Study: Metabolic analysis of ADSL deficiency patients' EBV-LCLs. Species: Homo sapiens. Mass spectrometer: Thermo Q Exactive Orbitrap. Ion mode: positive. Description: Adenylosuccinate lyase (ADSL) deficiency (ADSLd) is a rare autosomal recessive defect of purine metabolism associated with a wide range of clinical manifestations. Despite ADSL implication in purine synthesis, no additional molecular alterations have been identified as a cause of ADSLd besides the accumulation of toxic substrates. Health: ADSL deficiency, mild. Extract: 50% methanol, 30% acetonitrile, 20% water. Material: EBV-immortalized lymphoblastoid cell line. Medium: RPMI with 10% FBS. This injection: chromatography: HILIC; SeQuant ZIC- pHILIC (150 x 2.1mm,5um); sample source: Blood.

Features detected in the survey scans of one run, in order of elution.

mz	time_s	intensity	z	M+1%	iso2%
211.108	374	8.2e4	-	-	-
171.096	376	2.1e5	-	-	-
135.102	376	2.1e5	-	-	-
181.008	376	9.0e4	-	-	-
199.180	376	8.9e4	-	-	-
118.074	377	5.9e5	-	-	-
349.994	377	1.1e5	-	-	-
140.071	377	1.0e5	-	-	-
151.087	377	9.0e4	-	-	-
177.055	378	9.4e4	-	-	-
101.107	379	1.7e5	-	-	-
80.049	379	1.5e5	-	-	-
173.117	379	9.5e4	-	-	-
130.159	382	1.0e6	1	13	-
104.107	382	7.7e5	-	-	-
185.165	382	4.6e5	-	-	-
366.051	382	1.2e5	-	-	-
160.097	383	7.2e5	-	-	-
442.071	383	6.2e5	1	10	87
109.076	383	1.3e5	-	-	-
116.054	384	4.0e5	-	-	-
446.065	384	1.8e5	-	-	-
101.060	384	1.6e5	-	-	-
98.060	384	1.5e5	-	-	-
498.281	386	2.9e5	-	-	-
292.036	386	2.1e5	-	-	-
354.202	387	7.4e5	1	23	-
445.164	387	2.1e5	-	-	-
277.949	387	1.6e5	-	-	-
160.034	388	9.6e5	-	-	-
116.087	388	7.8e5	-	-	-
116.079	388	6.8e5	-	-	-
116.048	388	3.7e5	-	-	-
115.968	388	2.5e5	-	-	-
192.074	388	2.4e5	-	-	-
760.584	388	1.6e5	-	-	-
231.134	389	1.0e6	-	-	-
116.064	389	8.8e5	-	-	-
158.100	389	4.3e5	-	-	-
217.993	389	2.7e5	-	-	-
275.104	389	1.0e5	-	-	-
115.767	391	1.8e5	-	-	-
138.053	392	9.0e5	-	-	-
253.116	392	3.5e5	-	-	-
118.077	393	7.9e5	-	-	-
212.084	393	2.7e5	-	-	-
275.952	393	2.4e5	-	-	-
333.056	393	2.3e5	-	-	-
122.081	394	1.9e5	-	-	-
311.074	394	1.7e5	-	-	-
152.047	396	2.0e5	-	-	-
297.080	396	9.2e4	-	-	-
194.048	397	9.5e5	-	-	-
156.102	397	7.8e5	-	-	-
82.053	397	6.0e5	-	-	-
80.948	397	3.0e5	-	-	-
496.420	397	1.9e5	-	-	-
275.097	397	1.7e5	-	-	-
112.076	397	8.9e4	-	-	-
81.045	398	9.3e5	-	-	-
309.148	398	7.6e5	1	9	-
198.089	398	2.4e5	-	-	-
255.967	398	1.6e5	-	-	-
82.945	398	1.6e5	-	-	-
116.086	399	4.7e5	-	-	-
203.139	399	2.1e5	-	-	-
252.144	399	1.9e5	-	-	-
122.096	401	2.8e5	-	-	-
253.970	402	2.0e5	-	-	-
349.994	402	1.3e5	-	-	-
190.127	402	8.2e4	-	-	-
276.196	403	1.6e5	-	-	-
407.099	403	1.2e5	-	-	-
540.446	403	1.1e5	-	-	-
221.138	403	1.1e5	-	-	-
107.070	403	1.1e5	-	-	-
171.109	403	1.1e5	-	-	-
105.042	404	3.0e5	-	-	-
129.066	404	1.3e5	-	-	-
148.087	406	2.6e5	-	-	-
212.087	406	2.5e5	-	-	-
98.984	406	2.4e5	-	-	-
127.140	406	1.1e5	-	-	-
206.140	407	1.3e5	-	-	-
225.123	407	9.1e4	-	-	-
204.123	408	2.1e5	-	-	-
204.087	408	1.5e5	-	-	-
332.999	408	1.1e5	-	-	-
114.066	408	1.1e5	-	-	-
284.099	408	1.1e5	-	-	-
282.120	408	1.1e5	-	-	-
198.862	408	8.3e4	-	-	-
254.140	410	1.3e5	-	-	-
212.063	410	1.3e5	-	-	-
383.218	410	1.1e5	-	-	-
196.865	410	9.9e4	-	-	-
193.095	411	1.1e5	-	-	-
611.184	411	8.3e4	-	-	-
160.108	412	8.9e4	-	-	-
212.125	413	1.4e5	-	-	-
152.057	413	8.6e4	-	-	-
156.984	415	1.1e5	-	-	-
107.060	415	9.6e4	-	-	-
345.003	415	8.4e4	-	-	-
720.019	416	3.2e5	-	-	-
658.067	416	2.1e5	-	-	-
537.166	416	9.3e4	-	-	-
448.051	418	5.1e5	-	-	-
718.021	418	3.9e5	-	-	-
503.051	418	3.1e5	-	-	-
342.044	418	3.1e5	-	-	-
607.061	418	2.9e5	-	-	-
442.060	418	2.6e5	-	-	-
287.044	418	2.2e5	-	-	-
722.016	418	2.0e5	-	-	-
603.066	418	1.5e5	1	37	-
389.056	418	1.4e5	-	-	-
343.005	418	1.1e5	-	-	-
664.057	418	9.9e4	-	-	-
445.054	418	8.5e4	-	-	-
181.038	418	8.2e4	-	-	-
338.050	420	1.0e6	-	-	-
446.054	420	8.3e5	-	-	-
499.057	420	8.2e5	1	8	81
340.047	420	7.6e5	-	-	-
444.057	420	7.0e5	-	-	-
707.076	420	6.7e5	1	10	-
497.060	420	6.6e5	-	-	-
336.053	420	4.8e5	-	-	-
552.060	420	4.5e5	-	-	-
721.055	420	4.1e5	-	-	-
553.059	420	3.8e5	-	-	-
285.047	420	3.6e5	-	-	-
716.024	420	3.3e5	-	-	-
391.054	420	3.3e5	-	-	-
177.044	420	3.2e5	-	-	-
554.057	420	3.1e5	-	-	-
393.051	420	3.0e5	-	-	-
256.166	420	3.0e5	-	-	-
495.063	420	2.6e5	-	-	-
283.050	420	2.4e5	-	-	-
450.048	420	2.3e5	-	-	-
551.062	420	2.0e5	-	-	-
550.063	420	1.9e5	-	-	-
555.056	420	1.9e5	-	-	-
714.027	420	1.9e5	-	-	-
662.061	420	1.8e5	-	-	-
395.048	420	1.8e5	-	-	-
79.229	420	1.2e5	-	-	-
556.054	420	1.2e5	-	-	-
656.069	420	1.2e5	-	-	-
79.007	420	1.1e5	-	-	-
79.451	420	1.0e5	-	-	-
447.051	420	9.3e4	-	-	-
79.228	420	9.1e4	-	-	-
79.006	420	8.8e4	-	-	-
724.013	420	8.3e4	-	-	-
344.042	420	8.2e4	-	-	-
504.012	420	7.9e4	-	-	-
179.041	421	2.9e5	-	-	-
605.064	421	2.5e5	1	43	-
609.058	421	1.6e5	-	-	-
505.048	421	1.2e5	-	-	-
723.051	421	1.0e5	-	-	-
660.063	422	2.1e5	-	-	-
200.008	422	9.9e4	-	-	-
118.123	423	1.1e5	-	-	-
608.058	423	8.1e4	-	-	-
198.011	425	2.6e5	-	-	-
216.134	425	9.3e4	-	-	-
181.097	427	1.3e5	-	-	-
212.109	427	9.3e4	-	-	-
164.930	427	8.2e4	-	-	-
199.108	428	5.4e5	1	11	-
212.106	428	2.4e5	-	-	-
212.112	428	8.6e4	-	-	-
153.102	428	8.4e4	-	-	-
283.175	428	8.3e4	-	-	-
229.155	430	8.6e4	-	-	-
136.076	431	8.4e5	-	-	-
193.134	431	2.2e5	-	-	-
212.127	431	1.2e5	-	-	-
225.123	431	9.3e4	-	-	-
126.091	431	9.2e4	-	-	-
81.045	432	8.2e5	-	-	-
158.093	432	7.8e5	1	8	-
199.071	432	5.8e5	-	-	-
173.092	432	1.8e5	-	-	-
280.165	432	1.4e5	-	-	-
349.994	432	1.3e5	-	-	-
176.092	432	1.1e5	-	-	-
143.075	432	1.1e5	-	-	-
112.051	432	1.1e5	-	-	-
351.991	432	9.8e4	-	-	-
149.071	432	9.7e4	-	-	-
130.050	432	9.4e4	-	-	-
145.134	432	9.3e4	-	-	-
162.076	432	8.8e4	-	-	-
313.176	433	2.9e5	1	26	-
292.036	433	2.1e5	-	-	-
144.064	433	1.6e5	-	-	-
228.123	433	1.5e5	-	-	-
141.066	433	1.2e5	-	-	-
306.181	433	1.1e5	-	-	-
294.033	433	1.0e5	-	-	-
102.068	433	1.0e5	-	-	-
251.175	433	9.9e4	-	-	-
215.103	433	8.7e4	-	-	-
218.102	433	8.4e4	-	-	-
315.158	435	4.0e5	-	-	-
123.055	435	3.8e5	-	-	-
98.984	435	2.4e5	-	-	-
526.431	435	1.8e5	-	-	-
198.862	435	1.8e5	-	-	-
250.988	435	1.7e5	-	-	-
82.945	435	1.4e5	-	-	-
342.202	435	1.4e5	-	-	-
190.127	435	1.3e5	-	-	-
190.050	435	1.1e5	-	-	-
153.066	435	1.0e5	-	-	-
203.103	435	8.7e4	-	-	-
128.071	436	6.2e5	-	-	-
80.948	436	2.8e5	-	-	-
257.149	436	2.7e5	-	-	-
125.084	436	1.4e5	-	-	-
110.060	436	1.4e5	-	-	-
275.258	436	1.2e5	-	-	-
168.066	436	1.1e5	-	-	-
196.865	436	1.1e5	-	-	-
240.171	436	1.1e5	-	-	-
174.992	436	8.8e4	-	-	-
120.081	436	8.7e4	-	-	-
141.091	436	8.3e4	-	-	-
261.121	437	4.1e5	-	-	-
122.096	437	3.3e5	-	-	-
122.075	437	1.7e5	-	-	-
198.112	437	1.6e5	-	-	-
270.181	437	1.6e5	-	-	-
90.055	437	1.1e5	-	-	-
226.107	437	9.1e4	-	-	-
136.022	438	3.4e5	-	-	-
142.086	438	1.7e5	-	-	-
122.044	438	1.3e5	-	-	-
360.213	438	1.3e5	-	-	-
780.633	438	1.0e5	-	-	-
196.097	438	9.1e4	-	-	-
122.085	440	3.1e5	-	-	-
122.072	440	1.3e5	-	-	-
174.113	440	1.3e5	-	-	-
140.071	440	1.2e5	-	-	-
119.049	440	1.1e5	-	-	-
247.129	440	1.0e5	-	-	-
114.091	441	1.0e6	1	8	-
223.108	441	1.4e5	-	-	-
245.150	441	1.1e5	-	-	-
113.071	441	9.4e4	-	-	-
172.110	441	8.1e4	-	-	-
238.144	441	8.1e4	-	-	-
165.055	442	7.4e5	-	-	-
95.060	442	6.2e5	-	-	-
126.055	442	4.7e5	-	-	-
102.091	442	4.5e5	-	-	-
249.135	442	3.6e5	-	-	-
123.044	442	2.4e5	-	-	-
248.170	442	2.2e5	-	-	-
295.166	442	1.9e5	-	-	-
354.285	442	1.8e5	-	-	-
120.102	442	1.8e5	-	-	-
106.086	442	1.7e5	-	-	-
210.170	442	1.6e5	-	-	-
168.123	442	1.6e5	-	-	-
229.141	442	1.6e5	-	-	-
142.123	442	1.5e5	-	-	-
144.066	442	1.2e5	-	-	-
212.128	442	1.1e5	-	-	-
183.102	442	1.1e5	-	-	-
200.059	442	1.1e5	-	-	-
284.004	442	1.1e5	-	-	-
223.169	442	1.0e5	-	-	-
139.016	442	1.0e5	-	-	-
155.118	442	9.6e4	-	-	-
180.102	443	1.4e5	-	-	-
147.044	443	1.3e5	-	-	-
231.143	443	1.3e5	-	-	-
167.107	443	1.1e5	-	-	-
264.159	443	1.1e5	-	-	-
188.128	443	8.7e4	-	-	-
226.045	445	1.4e5	-	-	-
406.222	445	8.1e4	-	-	-
364.342	446	1.4e5	-	-	-
169.097	446	1.3e5	-	-	-
103.087	446	1.2e5	-	-	-
262.144	446	1.1e5	-	-	-
336.311	446	1.0e5	-	-	-
214.117	446	9.9e4	-	-	-
236.149	446	8.9e4	-	-	-
104.107	447	6.5e5	-	-	-
208.128	447	1.9e5	-	-	-
95.024	447	1.8e5	-	-	-
186.222	447	9.3e4	-	-	-
102.091	448	6.6e5	-	-	-
122.086	448	3.1e5	-	-	-
452.395	448	2.4e5	-	-	-
139.050	448	2.1e5	-	-	-
103.039	448	2.0e5	-	-	-
156.138	448	1.7e5	-	-	-
256.175	448	1.7e5	-	-	-
103.955	448	1.6e5	-	-	-
102.068	448	1.5e5	-	-	-
185.129	448	1.5e5	-	-	-
107.070	448	1.2e5	-	-	-
183.078	448	1.1e5	-	-	-
254.123	448	1.1e5	-	-	-
123.087	448	1.1e5	-	-	-
209.154	448	9.3e4	-	-	-
164.119	450	3.6e5	-	-	-
242.158	450	1.2e5	-	-	-
74.060	450	1.1e5	-	-	-
169.133	450	1.1e5	-	-	-
162.091	451	8.7e5	-	-	-
162.135	451	6.3e5	-	-	-
122.078	451	2.4e5	-	-	-
253.180	451	2.4e5	-	-	-
162.103	452	7.4e5	-	-	-
162.088	452	3.2e5	-	-	-
126.074	452	2.3e5	-	-	-
232.128	452	1.4e5	-	-	-
243.134	452	1.0e5	-	-	-
124.075	452	9.6e4	-	-	-
166.111	452	9.4e4	-	-	-
98.071	452	8.0e4	-	-	-
164.136	454	9.3e4	-	-	-
162.138	455	2.6e5	-	-	-
239.149	456	2.3e5	-	-	-
272.150	456	2.0e5	-	-	-
162.145	456	1.7e5	-	-	-
162.082	456	1.2e5	-	-	-
337.177	456	1.2e5	-	-	-
172.133	456	1.2e5	-	-	-
172.170	456	1.1e5	-	-	-
162.281	456	1.1e5	-	-	-
191.081	456	1.1e5	-	-	-
217.118	456	9.5e4	-	-	-
162.170	457	5.5e5	-	-	-
162.053	457	3.7e5	-	-	-
162.128	457	2.8e5	-	-	-
200.173	457	2.4e5	-	-	-
151.033	457	1.7e5	-	-	-
167.082	457	1.6e5	-	-	-
570.458	457	1.2e5	-	-	-
245.113	457	1.1e5	-	-	-
164.070	457	9.3e4	-	-	-
162.056	459	5.1e5	-	-	-
94.065	459	1.6e5	-	-	-
210.170	459	1.5e5	-	-	-
162.124	460	4.3e5	-	-	-
162.168	460	4.2e5	-	-	-
98.984	460	3.2e5	-	-	-
162.095	460	2.7e5	-	-	-
132.066	460	1.7e5	-	-	-
198.185	460	1.3e5	-	-	-
191.093	461	1.8e5	-	-	-
142.117	461	1.3e5	-	-	-
165.120	461	1.1e5	-	-	-
107.060	461	1.1e5	-	-	-
268.154	461	9.4e4	-	-	-
162.131	462	7.5e5	-	-	-
99.055	462	3.7e5	-	-	-
162.098	462	1.8e5	-	-	-
211.144	462	1.6e5	-	-	-
358.050	462	1.5e5	-	-	-
167.094	462	9.4e4	-	-	-
146.111	464	2.5e5	-	-	-
212.084	464	1.2e5	-	-	-
338.161	464	1.0e5	-	-	-
214.117	464	9.2e4	-	-	-
112.120	464	8.6e4	-	-	-
161.092	465	2.1e5	-	-	-
332.999	465	1.6e5	-	-	-
279.101	465	8.0e4	-	-	-
114.091	466	9.9e5	-	-	-
146.123	466	2.4e5	-	-	-
512.415	466	1.1e5	-	-	-
140.071	466	8.8e4	-	-	-
101.060	468	1.6e5	-	-	-
239.089	468	1.4e5	-	-	-
139.050	468	1.3e5	-	-	-
128.107	468	1.1e5	-	-	-
332.186	469	3.1e5	-	-	-
215.175	469	2.6e5	-	-	-
205.108	469	1.9e5	-	-	-
335.157	469	1.4e5	-	-	-
153.091	469	1.3e5	-	-	-
155.082	469	1.0e5	-	-	-
87.044	469	8.9e4	-	-	-
173.117	469	8.2e4	-	-	-
151.087	469	8.1e4	-	-	-
204.087	470	2.5e5	-	-	-
256.059	470	1.4e5	-	-	-
295.166	470	1.4e5	-	-	-
